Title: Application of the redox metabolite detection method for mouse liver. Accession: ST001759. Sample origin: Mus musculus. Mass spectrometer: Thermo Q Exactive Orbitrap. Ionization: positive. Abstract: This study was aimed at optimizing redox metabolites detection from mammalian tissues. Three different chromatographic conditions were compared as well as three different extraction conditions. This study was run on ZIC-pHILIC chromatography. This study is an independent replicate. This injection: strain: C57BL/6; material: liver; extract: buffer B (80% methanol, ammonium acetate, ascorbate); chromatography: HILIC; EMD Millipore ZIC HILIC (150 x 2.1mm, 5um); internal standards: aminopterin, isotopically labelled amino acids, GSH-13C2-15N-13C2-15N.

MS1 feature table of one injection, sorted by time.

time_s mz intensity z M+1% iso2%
607 646.035 5.9e4 - - -
607 404.016 5.5e4 - - -
607 196.073 5.4e4 - - -
607 370.101 5.2e4 - - -
607 162.998 4.6e4 - - -
607 168.065 4.4e4 - - -
607 280.104 3.7e4 - - -
607 507.011 3.2e4 - - -
607 376.145 3.2e4 - - -
607 374.063 2.7e4 - - -
610 369.007 1.9e5 - - -
610 227.064 1.3e5 - - -
610 142.050 4.8e4 - - -
610 381.100 4.7e4 - - -
610 184.980 4.6e4 - - -
610 112.051 4.2e4 - - -
610 488.301 4.0e4 - - -
610 350.326 4.0e4 - - -
610 179.064 3.7e4 - - -
610 425.998 3.6e4 - - -
610 251.047 3.5e4 - - -
610 653.146 3.2e4 - - -
610 72.081 3.2e4 - - -
610 132.102 2.9e4 - - -
610 476.322 2.7e4 - - -
612 652.053 1.6e5 1 21 -
612 511.097 1.5e5 - - -
612 450.158 8.1e4 - - -
612 172.072 6.7e4 - - -
612 117.139 4.2e4 - - -
612 208.118 4.1e4 - - -
612 390.989 3.6e4 - - -
612 668.018 3.4e4 - - -
612 185.154 2.5e4 - - -
612 82.065 2.5e4 - - -
612 157.080 2.3e4 - - -
612 123.117 2.3e4 - - -
612 518.432 2.1e4 - - -
614 177.156 1.3e5 - - -
614 250.051 7.3e4 - - -
614 214.969 6.9e4 - - -
614 674.033 4.8e4 - - -
614 260.053 4.7e4 - - -
614 143.040 3.5e4 - - -
614 381.079 3.3e4 - - -
616 177.142 1.8e5 - - -
616 179.153 1.4e5 - - -
616 439.142 4.8e4 - - -
616 126.103 4.8e4 - - -
616 191.066 4.4e4 - - -
616 177.086 4.2e4 - - -
616 265.180 3.1e4 - - -
616 99.080 2.8e4 - - -
616 176.086 2.4e4 - - -
618 96.957 5.7e4 - - -
618 125.038 3.6e4 - - -
618 332.999 2.9e4 - - -
618 129.139 2.5e4 - - -
621 162.929 7.7e4 - - -
621 144.927 7.1e4 - - -
621 231.097 5.9e4 - - -
621 82.014 4.3e4 - - -
621 262.103 3.9e4 - - -
621 130.933 3.0e4 - - -
621 213.048 2.8e4 - - -
621 468.389 2.7e4 - - -
621 177.091 2.6e4 - - -
621 268.893 2.6e4 - - -
621 154.086 2.5e4 - - -
621 220.133 2.3e4 - - -
621 197.009 2.2e4 - - -
623 139.018 1.9e5 - - -
623 202.922 1.2e5 - - -
623 274.990 5.5e4 - - -
623 415.000 5.1e4 - - -
623 173.165 4.5e4 - - -
623 234.918 4.2e4 - - -
623 144.138 4.1e4 - - -
623 177.163 4.1e4 - - -
623 206.067 3.7e4 - - -
623 236.897 3.5e4 - - -
623 139.112 3.2e4 - - -
623 137.984 3.1e4 - - -
623 203.956 2.9e4 - - -
623 214.180 2.8e4 - - -
623 220.177 2.2e4 - - -
625 393.018 1.4e5 - - -
625 162.113 1.3e5 - - -
625 164.067 8.8e4 - - -
625 177.159 4.4e4 - - -
625 186.944 3.8e4 - - -
625 118.094 3.3e4 - - -
625 190.050 3.2e4 - - -
625 521.381 2.9e4 - - -
625 211.169 2.8e4 - - -
625 143.082 2.8e4 - - -
625 235.092 2.6e4 - - -
625 172.097 2.3e4 - - -
627 299.121 7.6e4 - - -
627 239.014 5.0e4 - - -
